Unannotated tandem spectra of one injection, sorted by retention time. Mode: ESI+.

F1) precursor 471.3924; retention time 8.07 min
low (up to 15%) at m/z 118.0940,231.1965,234.1836,349.2574,425.3083.
mid (15 to 50%) at m/z 115.0723,115.1116,173.1525,174.1591,176.1345,233.1746,291.2140.
high (over 50%) at m/z 117.0909,175.1323.

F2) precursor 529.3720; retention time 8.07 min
low (up to 15%) at m/z 134.0936,221.1305,299.2963,361.3337,495.3344,495.8439,503.3203,521.8533,529.3705.
mid (15 to 50%) at m/z 133.0863,239.1498,343.3208,450.3878.
high (over 50%) at m/z 449.3824.

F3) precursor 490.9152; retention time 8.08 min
low (up to 15%) at m/z 117.0910,298.7410.
mid (15 to 50%) at m/z 115.1118,214.1549,231.1958,243.1761,269.7197,272.1967,482.8751,484.8515.
high (over 50%) at m/z 173.1534,481.8719,482.3729,484.3493.

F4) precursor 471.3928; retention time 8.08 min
low (up to 15%) at m/z 115.0743,137.1061,174.1560,176.1343,234.1759,309.2249,349.2555,425.3078.
mid (15 to 50%) at m/z 115.1119,173.1534,233.1746,291.2130.
high (over 50%) at m/z 117.0900,175.1317.

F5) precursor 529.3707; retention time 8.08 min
low (up to 15%) at m/z 123.1160,133.0833,134.0890,144.1140,173.1583,177.1122,221.1382,227.0860,240.1567,343.3164,451.3876.
mid (15 to 50%) at m/z 239.1470,450.3868.
high (over 50%) at m/z 449.3835.

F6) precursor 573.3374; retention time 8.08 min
mid (15 to 50%) at m/z 139.1126,142.9378,239.0826,299.2546,301.0388,338.1034,355.2674,437.3333,493.4026,495.4410,505.3139,513.2914,571.3936.
high (over 50%) at m/z 494.4417.

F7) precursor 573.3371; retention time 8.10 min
mid (15 to 50%) at m/z 133.0864,138.1155,142.9367,151.0355,239.0855,283.1743,361.2755,425.3184,449.3830,469.3480,493.4109,496.4553.
high (over 50%) at m/z 494.4424,495.4429.

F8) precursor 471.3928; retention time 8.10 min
low (up to 15%) at m/z 137.1045,166.1231,174.1535,231.1987,234.1792,291.2157,309.2285.
mid (15 to 50%) at m/z 115.0754,115.1124,118.0949,173.1518,233.1748.
high (over 50%) at m/z 117.0910,175.1324.

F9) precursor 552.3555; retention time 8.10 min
low (up to 15%) at m/z 107.9640,134.0937,141.1224,173.1558,195.1395,471.2929,473.3657,474.3797,527.9958,533.4419,534.4320,550.4689.
mid (15 to 50%) at m/z 472.3662.
high (over 50%) at m/z 471.3649.

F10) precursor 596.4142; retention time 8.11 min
low (up to 15%) at m/z 109.0305,117.0885,123.0852,133.0918,211.0975,309.2803,310.3091,365.2636,516.2687,516.3945,517.3941.
mid (15 to 50%) at m/z 472.3672.
high (over 50%) at m/z 471.3650,515.3920.

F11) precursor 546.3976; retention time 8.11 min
low (up to 15%) at m/z 177.1130,195.2089,199.1328,239.1492,299.2915,451.3925,468.4161,471.3684,543.4224,544.4267.
mid (15 to 50%) at m/z 450.3852,466.4108,467.4144.
high (over 50%) at m/z 449.3840.

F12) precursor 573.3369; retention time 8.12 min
mid (15 to 50%) at m/z 119.0124,174.1408,307.2173,337.1107,381.2879,449.3837,469.3468,537.4926,550.3222,570.4365,571.1633.
high (over 50%) at m/z 493.4124,494.4416,495.4516.

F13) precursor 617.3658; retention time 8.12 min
mid (15 to 50%) at m/z 142.9380,216.1448,227.2059,243.1494,287.1428,337.1061,355.3948,383.3288,497.3796,513.3735,539.4645,567.3021,614.4313.
high (over 50%) at m/z 538.4662.

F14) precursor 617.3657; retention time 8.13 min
low (up to 15%) at m/z 117.0898,151.0330.
mid (15 to 50%) at m/z 126.0675,243.1168,287.1378,317.2318,408.3605,498.3799,514.3789,539.4696,540.4834,615.4271.
high (over 50%) at m/z 497.3829,538.4674.

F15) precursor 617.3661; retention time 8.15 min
low (up to 15%) at m/z 151.0306,287.1509,361.2699,449.3210,513.3809,537.3801,615.4743.
mid (15 to 50%) at m/z 142.9377,239.0858,453.3569,497.3846,539.4697,563.8978.
high (over 50%) at m/z 538.4662.

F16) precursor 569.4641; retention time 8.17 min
low (up to 15%) at m/z 365.1380,557.9129.
mid (15 to 50%) at m/z 133.0864,157.1219,233.1711,290.7245,531.3749,561.9247,562.4632,563.3917,563.8985.
high (over 50%) at m/z 493.4070,560.9211,561.4222.

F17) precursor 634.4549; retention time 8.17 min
low (up to 15%) at m/z 115.0720,141.1145,180.9876,233.1691,253.2121,327.1998,380.2791,543.8720,596.4243.
mid (15 to 50%) at m/z 538.4504,559.4252.
high (over 50%) at m/z 537.4320,554.4620,555.4644.

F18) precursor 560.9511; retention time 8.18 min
low (up to 15%) at m/z 115.0725,195.1505,233.1777,319.7410,322.2129,349.7688,351.7476,406.2498,483.3722.
mid (15 to 50%) at m/z 157.1248,261.7063,290.7256,291.2217.
high (over 50%) at m/z 559.4190.

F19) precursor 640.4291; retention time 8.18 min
low (up to 15%) at m/z 105.0688,233.1732,427.2806,515.7580,516.4089,561.4216,562.4238,594.4260,594.9373,595.4377,599.9692.
mid (15 to 50%) at m/z 515.3929,560.4199.
high (over 50%) at m/z 559.4175.

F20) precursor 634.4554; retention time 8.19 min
low (up to 15%) at m/z 95.0914,133.0871,141.1110,177.1116,281.9344,298.7422,343.3203,556.4628,557.4434,559.4196.
mid (15 to 50%) at m/z 537.4396,538.4384,555.4660.
high (over 50%) at m/z 554.4611.

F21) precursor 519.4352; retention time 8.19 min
low (up to 15%) at m/z 115.1097,231.1940,233.1747,243.1693,272.2020,289.2335,517.3956.
mid (15 to 50%) at m/z 173.1500,298.7407,511.3933,513.3680,513.8643,516.3946.
high (over 50%) at m/z 510.8903.

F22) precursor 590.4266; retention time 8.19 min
low (up to 15%) at m/z 124.9893,185.0961,222.1486,233.1684,512.4374,515.3921,550.4105,587.3970,588.4542.
mid (15 to 50%) at m/z 283.1759,494.4162,511.4364.
high (over 50%) at m/z 493.4080,510.4377.

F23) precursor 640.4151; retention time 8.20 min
low (up to 15%) at m/z 173.1504,191.1303,243.1803,315.2883,495.1222,515.3943,516.3996,517.3986,555.4830,557.4667,561.4261,594.9413.
mid (15 to 50%) at m/z 560.4213.
high (over 50%) at m/z 559.4177.

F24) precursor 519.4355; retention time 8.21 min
low (up to 15%) at m/z 233.1733,269.7164,272.1992,299.2435.
mid (15 to 50%) at m/z 115.1108,173.1536,214.1562,231.1952,298.7417,511.8936,513.3687,513.8734.
high (over 50%) at m/z 510.8923,511.3925.

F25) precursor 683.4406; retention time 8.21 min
low (up to 15%) at m/z 365.1362,366.1494,554.4640,561.4240,582.4897,583.4936,600.4960,605.4539,680.3401,681.3386.
mid (15 to 50%) at m/z 560.4230.
high (over 50%) at m/z 559.4185,603.4448,604.4464.

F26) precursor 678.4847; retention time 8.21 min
low (up to 15%) at m/z 95.0895,337.1042,365.1364,366.1376,555.4785,581.4628,583.4963,604.4531,649.3871.
mid (15 to 50%) at m/z 582.4919,599.4918,600.4961,603.4405.
high (over 50%) at m/z 598.4887.

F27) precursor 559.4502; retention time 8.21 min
high (over 50%) at m/z 107.9681,121.0993,160.1482,173.1217,233.1801,239.1174,241.0736,277.9263,297.1089,329.2061,432.3382,508.8608,509.3428,519.8751.

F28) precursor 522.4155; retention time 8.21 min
mid (15 to 50%) at m/z 115.1120,214.1568,231.1961,233.1759,269.7204,511.8902,513.8694,520.4100.
high (over 50%) at m/z 173.1523,510.8922,511.3942,513.3711,519.4061,519.9054.

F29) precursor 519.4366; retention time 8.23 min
low (up to 15%) at m/z 115.1112,117.0906,175.1324,233.1745,298.7395,512.3947.
mid (15 to 50%) at m/z 173.1542,231.1953,269.7193,511.8960,513.3696,513.8711.
high (over 50%) at m/z 510.8930,511.3943.

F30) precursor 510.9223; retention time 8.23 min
mid (15 to 50%) at m/z 117.0912,233.1743,241.2001,243.1740,270.2185,289.2362,299.2406,347.2802,356.7801.
high (over 50%) at m/z 115.1112,173.1538,214.1548,231.1960,269.7196.

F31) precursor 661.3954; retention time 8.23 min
low (up to 15%) at m/z 195.0610,237.0791,493.3500.
mid (15 to 50%) at m/z 142.9384,239.0863,265.1025,283.1154,497.3850,542.4113,543.4133,582.4102,582.4921.
high (over 50%) at m/z 541.4111,581.4641.

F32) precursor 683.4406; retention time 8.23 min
low (up to 15%) at m/z 337.0985,338.1160,365.1372,366.1467,397.2142,560.4199,598.4830,599.4915,600.4969,604.0132,605.4485.
mid (15 to 50%) at m/z 559.4155,604.4482.
high (over 50%) at m/z 603.4445.

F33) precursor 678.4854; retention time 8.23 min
low (up to 15%) at m/z 240.9409,253.0437,284.2561,337.1057,338.1126,371.2356,582.4728,583.5005,584.4967.
mid (15 to 50%) at m/z 365.1379,581.4675,599.4953,603.4409.
high (over 50%) at m/z 598.4886.

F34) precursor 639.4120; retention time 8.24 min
low (up to 15%) at m/z 141.1672,177.1114,225.0294,236.1538,276.8236,368.2714,423.8438,524.8690,537.4452,555.4703,561.4255,589.4146.
mid (15 to 50%) at m/z 560.4218.
high (over 50%) at m/z 559.4196.

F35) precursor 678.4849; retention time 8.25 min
low (up to 15%) at m/z 107.0836,214.1501,335.1667,337.1045,366.1461,371.2274,582.4724,617.8015.
mid (15 to 50%) at m/z 365.1349,581.4634,599.4916,600.4938,603.4477.
high (over 50%) at m/z 598.4891.

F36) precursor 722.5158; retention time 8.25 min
low (up to 15%) at m/z 109.0595,117.0941,135.1200,173.1138,255.1361,642.4494,644.5197,661.3506.
mid (15 to 50%) at m/z 625.5000,626.5210,627.5231,643.5184,647.4678.
high (over 50%) at m/z 642.5124.

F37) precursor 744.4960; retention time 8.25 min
low (up to 15%) at m/z 173.1538,214.1541,231.1912,243.1741,289.2393,415.1905,642.5064,649.4788,650.4798,661.3546,663.4593.
mid (15 to 50%) at m/z 629.4608.
high (over 50%) at m/z 647.4703,648.4738.

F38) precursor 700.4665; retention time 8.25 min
low (up to 15%) at m/z 137.0939,195.2088,239.0835,271.2124,361.2743,373.2902,471.3617,585.4376,601.4164,605.4504,619.4197,625.4852.
mid (15 to 50%) at m/z 604.4504.
high (over 50%) at m/z 603.4429.

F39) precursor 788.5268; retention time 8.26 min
low (up to 15%) at m/z 314.8714,585.4240,629.4667,686.5456,687.5547,688.5377,693.5104,706.4014,771.4548.
mid (15 to 50%) at m/z 673.4839,692.4986,705.3860,786.6065.
high (over 50%) at m/z 691.4980.

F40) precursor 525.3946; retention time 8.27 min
low (up to 15%) at m/z 115.1110,214.1541,231.1976,243.1760,272.1955,301.2189.
mid (15 to 50%) at m/z 173.1537,513.3691,513.8726,514.3727,521.8829,523.3887.
high (over 50%) at m/z 522.3849,522.8870.

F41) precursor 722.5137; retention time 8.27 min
low (up to 15%) at m/z 156.0759,201.1027,232.1956,233.1739,287.1966,298.7389,337.1081,365.1317,626.4971,644.5178.
mid (15 to 50%) at m/z 625.4872,643.5157,647.4693.
high (over 50%) at m/z 642.5146.

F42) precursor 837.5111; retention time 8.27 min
low (up to 15%) at m/z 524.3316.
mid (15 to 50%) at m/z 493.3588,629.4593,630.4508,718.5153,719.5596,735.5141,736.5264,737.5262,749.4103,750.4111,834.3890,835.6271.
high (over 50%) at m/z 717.5152.

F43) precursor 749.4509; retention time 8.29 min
low (up to 15%) at m/z 115.1097,142.9374,283.1147,356.7831,449.3261,631.4625,671.5185,743.5499.
mid (15 to 50%) at m/z 173.1529,231.1959,630.4614,648.4737,669.5154.
high (over 50%) at m/z 629.4595.

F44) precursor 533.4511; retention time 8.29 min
mid (15 to 50%) at m/z 173.1535,174.1550,249.0700,529.8745,531.3398.
high (over 50%) at m/z 231.1955,484.3630,521.8600,524.9136,525.4149,526.4099,530.3361,530.3683,530.8781.

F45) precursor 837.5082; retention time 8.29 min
low (up to 15%) at m/z 249.2167,834.3803.
mid (15 to 50%) at m/z 309.1322,673.4913,718.5152,719.5114,735.5184,736.5261,737.5379,739.5449,749.4079,750.4001,835.6157.
high (over 50%) at m/z 717.5118.

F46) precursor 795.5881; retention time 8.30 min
low (up to 15%) at m/z 124.1152,200.1510,214.1241,221.0804,555.1837,675.4931,713.5450,758.1789,792.5770,793.6335,793.7036.
mid (15 to 50%) at m/z 673.4868,674.4890.
high (over 50%) at m/z 793.4371.

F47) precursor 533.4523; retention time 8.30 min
mid (15 to 50%) at m/z 115.1092,231.1964,289.2393,484.8906,521.3656,522.8575,525.4090,529.8783,530.3328,530.8662,531.3430,531.8381.
high (over 50%) at m/z 524.9166,530.3736.

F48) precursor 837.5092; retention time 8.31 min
low (up to 15%) at m/z 102.0644,271.1638,507.2736,524.8652,637.3152.
mid (15 to 50%) at m/z 493.3464,718.5114,719.5154,735.5225,736.5200,737.5284,749.4163,835.6044.
high (over 50%) at m/z 717.5106.

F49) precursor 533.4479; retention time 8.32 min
mid (15 to 50%) at m/z 117.0878,233.1723,262.1223,310.2041,484.3672,486.8560,521.8549,525.9181,529.8762.
high (over 50%) at m/z 522.3550,524.9053,530.3704,530.8609,531.8355.

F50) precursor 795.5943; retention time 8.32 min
low (up to 15%) at m/z 141.0846,151.0502,239.0795,267.1873,296.2872,359.8088,432.0698,524.3774,524.8510,689.4806,791.5756.
mid (15 to 50%) at m/z 673.4903,674.4874.
high (over 50%) at m/z 793.4364.

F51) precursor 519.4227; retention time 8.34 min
low (up to 15%) at m/z 117.0909,231.1954,233.1747,269.7186,272.1980,327.7620.
mid (15 to 50%) at m/z 115.1116,173.1533,298.7394,511.8943,513.3691,513.8709.
high (over 50%) at m/z 510.8923,511.3940.

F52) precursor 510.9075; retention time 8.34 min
mid (15 to 50%) at m/z 115.1117,117.0911,174.1554,175.1319,214.1554,231.1953,232.1975,233.1749,243.1747,269.7174,289.2370,298.7409,299.2413.
high (over 50%) at m/z 173.1538.

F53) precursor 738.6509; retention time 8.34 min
low (up to 15%) at m/z 146.1253,291.2404,361.2937,362.2957,405.3218,433.3524,505.4116,722.5856,723.5987.
mid (15 to 50%) at m/z 217.1814,290.2375,721.5815.
high (over 50%) at m/z 145.1219,289.2386.

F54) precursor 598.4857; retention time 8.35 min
mid (15 to 50%) at m/z 117.0893,157.1233,177.1145,215.1628,261.7092,264.1798,271.2582,371.2444,431.2474,579.4854,590.4392,592.9119.
high (over 50%) at m/z 589.9360,596.5109.

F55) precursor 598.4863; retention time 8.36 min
low (up to 15%) at m/z 157.1225,283.1609,365.1291,592.4198.
mid (15 to 50%) at m/z 117.0898,175.1312,215.1632,290.7274,590.4377,590.9335,592.9133,595.9114,596.5063.
high (over 50%) at m/z 589.9359.

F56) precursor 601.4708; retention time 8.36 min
low (up to 15%) at m/z 145.1228,159.1384.
mid (15 to 50%) at m/z 157.1216,204.1620,233.1903,589.9390,590.9393,592.9289,593.4080,593.9138.
high (over 50%) at m/z 590.4366,598.4503,598.9523,599.4562.

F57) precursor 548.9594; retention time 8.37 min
mid (15 to 50%) at m/z 115.1106,117.0882,173.1519,231.1964,272.6976,282.2808,289.2461,298.7384,300.2895,327.7557,540.9194,542.3882.
high (over 50%) at m/z 539.9131,540.4148.

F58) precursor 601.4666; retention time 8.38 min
low (up to 15%) at m/z 175.1320,291.2274,340.2891,365.1332,545.3705,599.9606.
mid (15 to 50%) at m/z 157.1219,234.1780,589.9413,590.4443,592.4222,599.4601.
high (over 50%) at m/z 598.4508,598.9513.

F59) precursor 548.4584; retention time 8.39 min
low (up to 15%) at m/z 269.7196,289.2366,298.7396,299.2389,357.2844.
mid (15 to 50%) at m/z 115.1115,117.0918,173.1523,231.1963,540.4164,540.9174,542.3884,542.8918.
high (over 50%) at m/z 539.9115.

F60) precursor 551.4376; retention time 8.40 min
mid (15 to 50%) at m/z 173.1525,231.1955,269.7174,270.2201,539.9136,540.4139,540.9190,541.4188,542.3920,542.8901,549.4296,549.9133.
high (over 50%) at m/z 548.4269,548.9268.

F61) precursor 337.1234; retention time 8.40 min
mid (15 to 50%) at m/z 142.1184,147.1151,155.1384,171.1574,184.1640,191.1816,205.1944,233.2419,264.0602,265.2504,322.3205,335.2177.
high (over 50%) at m/z 226.2238,321.3139.

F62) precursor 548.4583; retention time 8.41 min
low (up to 15%) at m/z 115.1113,174.1552,243.1755,327.7604.
mid (15 to 50%) at m/z 117.0908,173.1537,231.1951,269.7203,298.7409,540.9148,542.3912,542.8925.
high (over 50%) at m/z 539.9146,540.4149.

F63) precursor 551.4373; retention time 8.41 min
mid (15 to 50%) at m/z 115.1108,117.0908,173.1532,269.7195,298.7400,540.9158,542.3928,542.8934,549.4303,549.9310.
high (over 50%) at m/z 539.9123,540.4165,548.4285,548.9293.

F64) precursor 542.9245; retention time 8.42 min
mid (15 to 50%) at m/z 115.1117,175.1317,233.1762,243.1792,272.1979,289.2354,540.9174.
high (over 50%) at m/z 117.0902,173.1539,214.1564,231.1954,269.7193,539.9158,540.4136.

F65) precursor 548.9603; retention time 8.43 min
low (up to 15%) at m/z 117.0910,231.1955,269.7191,272.1982,298.7399,327.7601,543.3922.
mid (15 to 50%) at m/z 115.1119,173.1534,540.9177,542.3907,542.8928.
high (over 50%) at m/z 539.9149,540.4160.

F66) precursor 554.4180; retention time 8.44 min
low (up to 15%) at m/z 115.1113,173.1537,231.1968,243.1759,272.6978,542.3942,543.3956,552.9122.
mid (15 to 50%) at m/z 214.1551,542.8936,552.4073.
high (over 50%) at m/z 550.9048,551.4062,551.9077.

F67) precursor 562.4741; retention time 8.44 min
mid (15 to 50%) at m/z 115.1075,173.1528,233.1814,550.3671,550.8752,551.3882,553.9239,558.8950,560.3519,560.8512.
high (over 50%) at m/z 554.4321,559.3889,559.8926,560.3906.

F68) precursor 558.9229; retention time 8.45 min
low (up to 15%) at m/z 117.0920,231.1985,280.1857,307.1106,338.2228,419.3658,555.3730.
mid (15 to 50%) at m/z 173.1517,309.2014,551.3804,553.9297,554.4364.
high (over 50%) at m/z 550.3784,550.8813.

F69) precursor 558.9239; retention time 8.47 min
mid (15 to 50%) at m/z 173.1551,251.1650,280.1879,309.2020,309.7122,539.9094,551.3765,553.9291,554.4271,555.3821,555.8943,556.3914.
high (over 50%) at m/z 550.3757,550.8740.

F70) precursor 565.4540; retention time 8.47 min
low (up to 15%) at m/z 173.1573,539.9128,540.4113,542.3888,542.8903.
mid (15 to 50%) at m/z 553.9277,554.4276,561.8687,562.3669,562.8741,563.9432.
high (over 50%) at m/z 562.4415,562.9451,563.4482.

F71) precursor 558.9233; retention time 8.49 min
mid (15 to 50%) at m/z 115.1132,117.0894,231.1959,251.1609,280.1830,309.1995,365.1401,553.9308,554.4310,555.3892.
high (over 50%) at m/z 173.1521,550.3785,550.8814,551.3785.

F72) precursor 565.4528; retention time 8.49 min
low (up to 15%) at m/z 117.0890,553.9229,554.9342,561.8742,562.5862,563.9390.
mid (15 to 50%) at m/z 173.1525,231.1921,539.9051,554.4296,562.3755.
high (over 50%) at m/z 562.4442,562.9458,563.4453.

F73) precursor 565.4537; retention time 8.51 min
low (up to 15%) at m/z 173.1501,289.2382,539.9088,540.4104,540.9102,554.4269,563.9496.
mid (15 to 50%) at m/z 553.9309,554.9298,561.8694,562.3745,563.4437.
high (over 50%) at m/z 562.4419,562.9434.

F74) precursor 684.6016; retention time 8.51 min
mid (15 to 50%) at m/z 121.1037,161.0932,244.1705,265.2863,297.3112,321.2396,341.3379,429.8987,553.3911.
high (over 50%) at m/z 107.9661,133.0849,667.5339,668.5375,682.6680.

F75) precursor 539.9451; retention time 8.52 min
low (up to 15%) at m/z 117.0906,175.1323,214.1549,270.2213,289.2379,327.7609,347.2791.
mid (15 to 50%) at m/z 115.1119,231.1959,233.1745,243.1757,269.7195,298.7402.
high (over 50%) at m/z 173.1534.

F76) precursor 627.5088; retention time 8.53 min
mid (15 to 50%) at m/z 206.1439,215.1623,249.0471,250.2062,391.9361,477.3025,512.3862,619.4602,624.8535,625.3796,625.4714.
high (over 50%) at m/z 553.3832,553.8798,618.9681.

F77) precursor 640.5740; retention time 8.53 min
low (up to 15%) at m/z 158.9177,291.2207,485.3631,513.3588.
mid (15 to 50%) at m/z 175.1339,177.1133,179.1267,274.2165,341.3473,371.2337,591.4869,624.5123,625.5020.
high (over 50%) at m/z 623.5070.

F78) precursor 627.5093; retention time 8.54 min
mid (15 to 50%) at m/z 215.1616,381.2761,619.9658,621.4396,621.9379,622.4395,624.8004,624.9416,625.4668,625.5180,625.6460.
high (over 50%) at m/z 157.1222,618.9622,619.4615.

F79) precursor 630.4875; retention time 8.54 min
low (up to 15%) at m/z 107.9639,283.2633,621.9429.
mid (15 to 50%) at m/z 157.1208,175.1365,233.1721,618.9533,619.4622,619.9570,627.1143,628.9732.
high (over 50%) at m/z 627.4753,627.9717,628.4766.

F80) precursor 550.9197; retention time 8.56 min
low (up to 15%) at m/z 233.1760,298.7397,543.3939.
mid (15 to 50%) at m/z 115.1112,231.1950,269.7188,540.9133,542.3918,542.8922.
high (over 50%) at m/z 173.1538,539.9134,540.4140,548.4268,548.9274.

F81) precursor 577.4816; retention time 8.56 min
low (up to 15%) at m/z 115.1093,270.2280,365.7840,388.2762.
mid (15 to 50%) at m/z 173.1519,231.1949,255.1583,337.1011,354.8475,570.4296,575.4224.
high (over 50%) at m/z 568.9368,569.4376,569.9355.

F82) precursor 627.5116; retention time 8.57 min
mid (15 to 50%) at m/z 99.0796,117.0904,157.1213,158.1267,206.1368,215.1635,290.7112,449.3013,619.4585,619.9615,621.9332,624.5406,624.9396.
high (over 50%) at m/z 618.9597.

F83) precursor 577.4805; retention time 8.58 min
low (up to 15%) at m/z 175.1304,231.1965,298.7430,356.7787,572.4137.
mid (15 to 50%) at m/z 115.1104,117.0907,173.1531,269.7184,327.7632,569.9363,571.4127.
high (over 50%) at m/z 568.9343,569.4363.

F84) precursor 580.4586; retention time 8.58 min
low (up to 15%) at m/z 117.0909,233.1756,243.1760,272.2018.
mid (15 to 50%) at m/z 173.1533,231.1947,298.7421,568.9316,569.4354,569.9332,571.4100.
high (over 50%) at m/z 577.4454,577.9503,578.4505.

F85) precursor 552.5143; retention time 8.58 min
low (up to 15%) at m/z 117.0903,284.1769,550.9027.
mid (15 to 50%) at m/z 115.1109,133.0863,173.1548,185.1347,214.1559,231.1953,243.1783,272.1959,289.2371,536.4620.
high (over 50%) at m/z 535.4554.

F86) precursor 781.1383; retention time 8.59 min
mid (15 to 50%) at m/z 117.0918,118.0941,131.1129,151.0941,174.1601,231.1950,552.8811,656.9174,751.6454,772.0748,778.5779,779.4980.
high (over 50%) at m/z 115.1117,173.1546.

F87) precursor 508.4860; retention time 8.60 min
low (up to 15%) at m/z 107.9681,127.1457,133.0879,151.0999,172.8602,177.1123,193.1974,221.1305,341.3404,445.0679,493.4407.
mid (15 to 50%) at m/z 239.1479,492.4387.
high (over 50%) at m/z 491.4319.

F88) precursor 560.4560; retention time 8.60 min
low (up to 15%) at m/z 231.1947,291.2122,349.2614,465.3387,524.3848,558.5264.
mid (15 to 50%) at m/z 115.1111,117.0899,173.1532,175.1325,407.2970,550.3777.
high (over 50%) at m/z 557.4401,558.4420.

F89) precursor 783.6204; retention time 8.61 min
low (up to 15%) at m/z 115.1114,117.0906,174.1565,175.1313,231.1964,233.1762,270.2245,337.1024,780.4869.
mid (15 to 50%) at m/z 173.1541,781.5998,782.0954.
high (over 50%) at m/z 780.5943,781.0923.

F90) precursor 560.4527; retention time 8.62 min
low (up to 15%) at m/z 115.0735,174.1530,234.1758,349.2550,558.4404.
mid (15 to 50%) at m/z 115.1110,117.0909,175.1326,231.1965,233.1731,291.2160,407.3013,557.4363.
high (over 50%) at m/z 173.1534.

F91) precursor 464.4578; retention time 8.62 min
low (up to 15%) at m/z 169.1889,177.1113,183.2182,246.0347,253.2943,313.3104,341.3383,367.3141,374.2471,449.4057.
mid (15 to 50%) at m/z 133.0856,195.1214,448.4044.
high (over 50%) at m/z 447.4051.

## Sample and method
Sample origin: Homo sapiens
Mass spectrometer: maXis
This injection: material: skin swab
Title: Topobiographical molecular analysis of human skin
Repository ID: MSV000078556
